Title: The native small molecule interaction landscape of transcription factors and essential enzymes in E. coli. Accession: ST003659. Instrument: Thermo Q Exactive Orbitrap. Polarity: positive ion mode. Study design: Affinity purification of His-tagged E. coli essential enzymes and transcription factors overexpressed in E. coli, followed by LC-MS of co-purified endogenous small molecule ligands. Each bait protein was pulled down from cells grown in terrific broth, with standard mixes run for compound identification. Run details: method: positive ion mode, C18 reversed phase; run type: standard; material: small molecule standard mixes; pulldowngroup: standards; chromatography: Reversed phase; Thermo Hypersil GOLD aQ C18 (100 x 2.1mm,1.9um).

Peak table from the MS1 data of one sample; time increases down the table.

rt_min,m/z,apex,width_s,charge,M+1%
7.81,427.245,8.0e4,57,-,-
7.81,158.964,5.9e4,9,-,-
7.81,587.309,5.3e4,22,-,-
7.81,331.115,5.1e4,9,-,-
7.81,875.872,5.1e4,6,-,-
7.81,423.420,4.7e4,9,-,-
7.83,221.154,5.4e4,27,-,-
7.85,617.548,1.5e5,14,-,-
7.85,677.335,1.3e5,5,-,-
7.85,760.232,1.3e5,4,-,-
7.85,623.597,7.4e4,19,-,-
7.85,550.628,5.5e4,5,-,-
7.85,221.190,5.4e4,15,-,-
7.86,366.372,5.3e4,6,-,-
7.86,358.451,5.1e4,6,-,-
7.88,368.388,6.7e4,4,-,-
7.88,591.570,6.0e4,11,-,-
7.88,253.180,5.6e4,28,-,-
7.88,311.220,5.0e4,9,-,-
7.88,341.158,4.8e4,14,-,-
7.88,275.164,4.5e4,9,-,-
7.88,265.142,4.3e4,10,-,-
7.90,609.556,1.7e5,19,1,48
7.90,643.372,1.7e5,16,1,35
7.90,505.423,1.1e5,9,-,-
7.90,607.576,8.8e4,17,-,-
7.90,463.377,7.4e4,18,-,-
7.90,679.450,7.3e4,15,-,-
7.90,371.226,5.6e4,7,-,-
7.90,497.457,5.3e4,4,-,-
7.90,559.543,4.9e4,6,-,-
7.90,155.107,4.7e4,14,-,-
7.91,521.529,1.5e5,13,1,40
7.91,623.386,1.0e5,4,-,-
7.91,631.537,9.3e4,15,-,-
7.91,211.094,6.1e4,15,-,-
7.91,192.972,5.7e4,35,-,-
7.91,391.973,5.7e4,12,-,-
7.91,287.222,4.9e4,5,-,-
7.91,223.133,4.9e4,20,-,-
7.93,235.133,6.0e4,20,-,-
7.93,267.232,5.5e4,21,-,-
7.93,269.174,4.9e4,15,-,-
7.95,183.138,4.6e4,15,-,-
7.95,415.341,4.4e4,11,-,-
7.96,556.530,7.6e4,39,-,-
7.96,445.120,5.6e4,19,-,-
7.96,659.288,5.4e4,11,-,-
7.96,251.164,5.1e4,28,-,-
7.96,163.075,4.8e4,10,-,-
7.96,179.143,4.7e4,8,-,-
7.96,291.194,4.6e4,16,-,-
8.00,477.467,5.3e4,5,-,-
8.02,367.336,2.2e5,6,-,-
8.02,636.532,5.8e4,20,-,-
8.02,207.174,5.4e4,19,-,-
8.02,191.143,5.0e4,11,-,-
8.03,270.315,2.0e5,26,-,-
8.03,631.564,7.8e4,23,-,-
8.03,283.175,6.4e4,28,-,-
8.03,325.163,5.3e4,38,-,-
8.03,335.219,5.2e4,15,-,-
8.03,782.645,5.2e4,12,-,-
8.03,729.605,4.7e4,18,-,-
8.05,193.159,4.9e4,12,-,-
8.05,365.168,4.9e4,7,-,-
8.05,167.143,4.8e4,19,-,-
8.05,279.194,4.6e4,15,-,-
8.07,255.159,6.4e4,96,-,-
8.07,169.047,5.2e4,8,-,-
8.07,717.600,5.0e4,18,-,-
8.08,254.247,1.1e5,6,-,-
8.08,323.256,6.1e4,41,-,-
8.08,299.258,5.9e4,23,-,-
8.08,283.299,5.3e4,6,-,-
8.08,686.556,5.2e4,17,-,-
8.08,902.999,4.8e4,12,-,-
8.08,350.946,4.8e4,6,-,-
8.10,430.914,1.5e5,10,-,-
8.10,554.562,1.3e5,6,-,-
8.10,567.555,1.2e5,5,-,-
8.10,819.810,7.1e4,5,-,-
8.10,281.266,6.8e4,17,-,-
8.10,332.323,5.8e4,16,-,-
8.10,309.168,5.6e4,24,-,-
8.10,459.304,5.5e4,18,-,-
8.10,191.107,5.1e4,30,-,-
8.12,629.191,1.1e5,5,-,-
8.12,665.583,8.5e4,47,-,-
8.12,703.621,6.8e4,11,-,-
8.12,519.439,6.4e4,15,-,-
8.12,221.084,5.7e4,5,-,-
8.12,307.224,4.9e4,14,-,-
8.12,331.115,4.8e4,7,-,-
8.13,645.578,2.2e5,19,1,52
8.13,211.094,5.9e4,9,-,-
8.13,637.612,5.7e4,7,-,-
8.15,651.629,1.4e5,22,1,44
8.17,327.326,9.9e4,5,-,-
8.17,683.349,8.5e4,6,-,-
